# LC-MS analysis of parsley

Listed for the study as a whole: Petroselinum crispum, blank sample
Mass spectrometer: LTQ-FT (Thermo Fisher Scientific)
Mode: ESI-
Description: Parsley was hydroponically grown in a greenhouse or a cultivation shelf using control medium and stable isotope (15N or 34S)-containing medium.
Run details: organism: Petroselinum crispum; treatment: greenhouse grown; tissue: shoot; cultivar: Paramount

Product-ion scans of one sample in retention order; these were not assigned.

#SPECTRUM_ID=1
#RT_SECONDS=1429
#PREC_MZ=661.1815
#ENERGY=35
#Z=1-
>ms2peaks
471.213: 58%
472.314: 41%
514.155: 5%
560.227: 4%
568.248: 15%
585.208: 10%
586.161: 30%
601.290: 11%
612.270: 14%
620.253: 8%
625.590: 8%
629.370: 20%
630.240: 100%
644.241: 42%

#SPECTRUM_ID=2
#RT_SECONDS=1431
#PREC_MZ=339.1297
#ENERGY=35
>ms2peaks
159.114: 5%
160.946: 8%
207.149: 100%
279.211: 18%
293.178: 26%
297.204: 6%
321.161: 5%

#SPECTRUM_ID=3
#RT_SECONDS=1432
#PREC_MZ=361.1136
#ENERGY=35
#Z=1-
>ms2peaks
134.990: 11%
153.012: 46%
181.141: 7%
191.044: 12%
199.198: 10%
204.788: 5%
207.115: 7%
227.847: 7%
243.276: 10%
256.951: 7%
272.923: 8%
314.988: 100%
317.017: 17%
343.179: 21%

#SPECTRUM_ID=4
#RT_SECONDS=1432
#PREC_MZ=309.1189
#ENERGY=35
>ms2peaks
101.002: 24%
113.033: 12%
118.839: 8%
129.011: 30%
142.880: 11%
146.914: 100%
161.191: 8%
189.081: 7%
208.891: 8%
237.001: 8%
248.946: 9%
262.877: 21%
265.148: 13%
291.110: 9%

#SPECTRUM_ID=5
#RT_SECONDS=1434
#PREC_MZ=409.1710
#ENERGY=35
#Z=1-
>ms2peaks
363.201: 100%

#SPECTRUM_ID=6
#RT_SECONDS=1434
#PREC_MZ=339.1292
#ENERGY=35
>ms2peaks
161.000: 10%
207.140: 100%
279.121: 20%
293.158: 24%
297.163: 6%
321.096: 6%

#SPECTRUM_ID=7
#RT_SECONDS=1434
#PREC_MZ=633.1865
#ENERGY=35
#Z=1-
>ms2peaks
282.947: 6%
326.024: 8%
328.135: 15%
360.222: 5%
379.053: 8%
397.268: 5%
415.182: 15%
457.812: 5%
503.477: 9%
555.343: 7%
573.275: 68%
591.306: 100%
592.435: 4%
615.192: 34%

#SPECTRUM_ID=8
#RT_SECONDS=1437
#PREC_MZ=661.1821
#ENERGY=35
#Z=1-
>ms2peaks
429.325: 4%
435.195: 5%
453.186: 5%
471.230: 75%
495.256: 7%
513.323: 21%
567.255: 10%
585.242: 41%
601.245: 17%
619.363: 10%
629.321: 100%
643.179: 32%

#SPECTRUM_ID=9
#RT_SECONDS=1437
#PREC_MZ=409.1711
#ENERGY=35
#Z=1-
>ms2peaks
178.980: 7%
363.213: 100%

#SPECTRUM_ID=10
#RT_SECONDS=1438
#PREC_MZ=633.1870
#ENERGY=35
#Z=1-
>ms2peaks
236.133: 4%
283.222: 13%
294.159: 7%
326.035: 20%
328.251: 19%
360.045: 9%
397.069: 8%
441.043: 4%
489.225: 4%
504.363: 5%
544.966: 6%
573.356: 98%
591.313: 100%
615.174: 54%

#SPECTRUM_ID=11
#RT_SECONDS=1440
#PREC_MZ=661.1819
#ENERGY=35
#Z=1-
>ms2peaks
411.258: 5%
453.195: 13%
471.248: 72%
495.100: 7%
513.195: 23%
567.266: 7%
585.242: 39%
601.180: 10%
619.219: 19%
629.314: 100%
643.185: 34%

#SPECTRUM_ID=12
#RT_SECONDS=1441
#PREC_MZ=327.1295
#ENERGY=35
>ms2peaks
281.153: 100%
309.094: 4%
